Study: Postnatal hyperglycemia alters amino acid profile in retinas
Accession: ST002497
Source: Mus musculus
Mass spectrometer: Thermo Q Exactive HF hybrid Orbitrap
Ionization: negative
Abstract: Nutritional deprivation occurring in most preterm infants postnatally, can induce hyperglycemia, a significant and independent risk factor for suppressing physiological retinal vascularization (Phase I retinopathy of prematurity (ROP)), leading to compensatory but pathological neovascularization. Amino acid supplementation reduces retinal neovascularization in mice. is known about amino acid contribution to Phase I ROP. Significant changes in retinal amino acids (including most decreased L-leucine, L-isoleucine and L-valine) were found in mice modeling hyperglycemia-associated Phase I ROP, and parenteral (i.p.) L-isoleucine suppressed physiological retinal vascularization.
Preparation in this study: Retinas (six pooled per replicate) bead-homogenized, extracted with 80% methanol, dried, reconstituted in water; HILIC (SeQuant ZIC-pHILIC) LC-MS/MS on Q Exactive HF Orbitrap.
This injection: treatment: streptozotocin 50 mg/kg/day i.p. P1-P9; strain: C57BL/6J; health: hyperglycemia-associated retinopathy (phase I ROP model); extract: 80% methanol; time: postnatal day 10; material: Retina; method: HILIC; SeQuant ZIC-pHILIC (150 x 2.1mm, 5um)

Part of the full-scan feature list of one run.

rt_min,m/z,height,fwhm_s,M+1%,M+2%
13.28,316.9540,1.6e4,16,-,-
13.31,96.9511,1.4e5,10,-,-
13.31,535.0375,9.7e4,14,14,-
13.31,352.8899,7.5e4,45,-,-
13.31,314.8798,5.2e4,31,-,-
13.31,417.0203,5.0e4,13,-,-
13.31,94.9627,2.6e4,37,-,-
13.31,503.1620,2.5e4,15,-,-
13.31,261.9910,2.4e4,16,-,-
13.33,257.9839,8.1e4,14,-,-
13.33,355.9610,3.1e4,11,-,-
13.33,91.0052,1.8e4,44,-,-
13.33,135.0561,1.7e4,6,-,-
13.36,161.0444,6.7e4,7,-,-
13.38,236.9021,7.8e4,28,-,-
13.38,663.0252,4.9e4,14,24,-
13.38,170.9959,3.4e4,43,-,-
13.38,255.9124,2.7e4,29,-,-
13.38,98.9546,2.6e4,24,-,-
13.38,274.1405,2.1e4,25,-,-
13.38,564.8071,1.9e4,20,-,-
13.40,272.9236,5.0e4,36,-,-
13.40,196.0120,3.1e4,12,-,-
13.40,280.0130,2.6e4,21,-,-
13.40,321.0632,2.0e4,18,-,-
13.43,304.9818,1.3e5,17,8,-
13.43,500.9721,1.2e5,13,11,-
13.43,266.0879,1.1e5,14,11,-
13.43,346.9475,6.1e4,18,-,-
13.43,414.0189,5.0e4,13,-,-
13.43,685.0070,4.4e4,16,17,-
13.43,396.9916,4.1e4,15,-,-
13.43,336.8873,3.9e4,29,-,-
13.43,282.5217,3.9e4,17,-,-
13.43,161.0081,2.8e4,14,-,-
13.43,364.0649,2.8e4,13,-,-
13.43,426.9138,2.6e4,14,-,-
13.43,312.9772,2.5e4,14,-,-
13.43,94.9964,2.1e4,29,-,-
13.43,565.2929,2.1e4,11,-,-
13.43,184.0007,1.9e4,13,-,-
13.43,314.9798,1.9e4,18,-,-
13.45,299.0146,1.2e5,17,8,-
13.45,304.9912,1.2e5,17,-,-
13.45,161.0445,1.1e5,11,-,-
13.45,152.9852,1.1e5,14,-,-
13.45,201.0372,8.8e4,14,-,-
13.45,394.0673,7.4e4,11,-,-
13.45,415.0364,5.8e4,14,18,-
13.45,279.5662,5.2e4,15,-,-
13.45,423.0221,5.2e4,13,14,-
13.45,235.0130,4.3e4,14,-,-
13.45,587.0300,3.9e4,14,-,-
13.45,328.9370,3.5e4,18,-,-
13.45,390.9547,3.4e4,14,-,-
13.45,418.9737,1.8e4,15,-,-
13.48,319.0368,6.1e4,12,-,-
13.48,359.1194,4.6e4,11,-,-
13.48,125.0232,2.3e4,18,-,-
13.48,285.0186,2.2e4,14,-,-
13.48,91.0385,2.2e4,25,-,-
13.48,175.9455,2.0e4,51,-,-
13.48,564.8001,1.7e4,10,-,-
13.50,263.0381,5.2e4,17,-,-
13.50,179.0115,3.8e4,21,-,-
13.50,364.9581,1.7e4,21,-,-
13.52,271.9997,1.3e5,14,9,4
13.52,252.9238,5.5e4,27,-,-
13.52,355.0103,4.5e4,15,-,-
13.52,369.9764,4.1e4,12,-,-
13.52,279.0369,1.9e4,13,-,-
13.52,260.1249,1.9e4,12,-,-
13.52,199.0061,1.9e4,32,-,-
13.52,222.8617,1.7e4,35,-,-
13.54,93.0177,4.0e4,28,-,-
13.54,181.0133,2.7e4,17,-,-
13.54,276.0066,2.6e4,14,-,-
13.56,317.0986,5.0e4,11,-,-
13.56,558.0045,4.6e4,17,-,-
13.56,182.9959,4.4e4,15,-,-
13.56,98.9656,3.4e4,40,-,-
13.56,415.0757,3.0e4,11,-,-
13.56,677.9643,1.7e4,15,-,-
13.59,481.0500,1.0e5,14,18,-
13.59,579.9867,4.9e4,18,13,-
13.59,180.5227,4.1e4,17,-,-
13.59,393.0073,2.3e4,14,-,-
13.61,293.9688,6.8e4,14,-,-
13.61,519.9942,3.0e4,15,-,-
13.63,363.0478,1.1e5,14,-,-
13.63,482.0094,8.9e4,17,-,-
13.63,181.0224,6.1e4,14,18,-
13.63,282.0841,3.2e4,14,-,-
13.63,536.0688,3.0e4,17,-,-
13.63,747.0922,2.7e4,11,24,-
13.63,320.0207,2.5e4,16,-,-
13.63,823.0868,2.4e4,10,-,-
13.66,725.1095,1.1e5,11,23,-
13.66,362.1755,4.7e4,15,11,-
13.66,361.9285,4.4e4,7,-,-
13.66,440.0278,4.0e4,14,-,-
13.66,262.9625,2.0e4,13,-,-
13.66,91.0386,2.0e4,17,-,-
13.68,289.1151,8.3e4,14,12,-
13.68,194.9050,2.4e4,51,-,-
13.68,282.9623,2.0e4,13,-,-
13.68,503.9917,1.8e4,17,-,-
13.71,94.9959,2.4e4,31,-,-
13.71,406.0146,2.0e4,12,-,-
13.73,356.9992,5.6e4,26,-,-
13.73,254.9907,4.2e4,14,-,-
13.73,666.1422,2.6e4,13,28,-
13.73,309.5061,2.4e4,15,-,-
13.75,742.0693,5.6e4,13,23,-
13.75,175.0351,2.7e4,13,-,-
13.78,96.9508,5.0e4,8,-,-
13.78,303.1768,3.2e4,10,-,-
13.80,461.0269,1.3e5,18,13,-
13.80,302.9864,4.0e4,12,-,-
13.82,96.9514,4.2e4,5,-,-
13.82,403.0075,2.1e4,12,-,-
13.82,91.0387,1.7e4,15,-,-
13.84,196.9279,1.7e4,14,-,-
13.87,325.0650,1.3e5,12,16,-
13.87,107.0351,7.9e4,12,-,-
13.87,563.1133,7.8e4,14,21,-
13.87,443.0162,6.5e4,18,15,30
13.87,423.0421,6.0e4,14,14,-
13.87,511.1053,5.7e4,17,17,-
13.87,109.0395,4.4e4,15,-,-
13.87,92.0242,4.0e4,173,15,-
13.87,137.0395,3.9e4,12,-,-
13.87,318.0938,3.0e4,14,-,-
13.87,132.0556,2.5e4,11,-,-
13.87,200.0556,2.5e4,12,-,-
13.87,479.0375,2.3e4,17,-,-
13.87,347.0470,2.2e4,12,-,-
13.87,226.0350,2.1e4,14,-,-
13.87,513.1208,2.1e4,18,-,-
13.87,302.0100,2.0e4,14,-,-
13.87,401.2061,1.6e4,11,-,-
13.89,241.0113,1.1e5,14,-,-
13.89,130.0316,1.0e5,11,15,-
13.89,128.0341,9.3e4,22,-,-
13.89,154.9740,8.5e4,15,-,-
13.89,495.1105,4.3e4,16,-,-
13.89,96.0079,3.9e4,18,-,-
13.89,545.1026,3.6e4,12,-,-
13.89,297.0702,2.8e4,9,-,-
13.89,121.0395,1.8e4,42,-,-
13.91,373.0651,5.3e4,14,13,-
13.91,93.0177,4.1e4,22,-,-
13.91,521.0192,3.1e4,16,-,-
13.91,94.9963,2.4e4,26,-,-
13.91,380.0150,2.1e4,26,-,-
13.91,349.0538,1.6e4,29,-,-
13.94,402.0107,1.4e5,15,8,-
13.94,429.0874,9.8e4,12,14,8
13.94,523.0578,3.1e4,14,-,-
13.94,145.0508,2.2e4,12,-,-
13.94,91.0289,2.1e4,12,-,-
13.94,148.0505,1.7e4,11,-,-
13.96,447.0625,1.7e4,16,-,-
14.00,241.0590,1.2e5,32,7,10
14.00,261.0725,4.6e4,14,12,-
14.00,332.0208,4.5e4,15,-,-
14.05,91.0387,1.7e4,20,-,-
14.07,118.9974,9.3e4,17,-,-
14.07,387.0447,4.3e4,12,14,-
14.07,358.8692,1.8e4,17,-,-
14.09,271.0569,6.7e4,12,10,-
14.09,149.0080,5.0e4,17,-,-
14.09,336.8871,3.8e4,24,-,-
14.09,260.8920,3.4e4,24,-,-
14.09,356.7215,1.7e4,13,-,-
14.09,200.9855,1.7e4,24,-,-
14.12,294.0287,2.1e4,12,-,-
14.12,220.8992,2.1e4,27,-,-
14.12,330.9014,2.0e4,18,-,-
14.14,247.0567,8.4e4,13,8,-
14.14,252.9238,7.6e4,23,-,-
14.14,238.9099,5.4e4,26,-,-
14.14,224.9152,5.0e4,23,-,-
14.14,304.0785,4.3e4,14,-,-
14.14,198.9170,2.0e4,34,-,-
14.14,258.8910,1.9e4,28,-,-
14.14,232.8928,1.8e4,28,-,-
14.14,314.8799,1.7e4,19,-,-
14.14,229.0461,1.6e4,13,-,-
14.16,158.9430,1.2e5,29,-,-
14.16,316.0340,4.2e4,16,-,-
14.16,196.9280,3.8e4,28,-,-
14.16,356.3870,3.0e4,17,-,-
14.16,122.9664,2.4e4,39,-,-
14.16,254.8750,2.2e4,24,-,-
14.16,234.9131,2.1e4,23,-,-
14.16,276.8949,2.0e4,28,-,-
14.19,146.0448,1.5e5,14,5,5
14.19,190.0348,1.0e5,13,-,-
14.19,192.9187,4.6e4,30,-,-
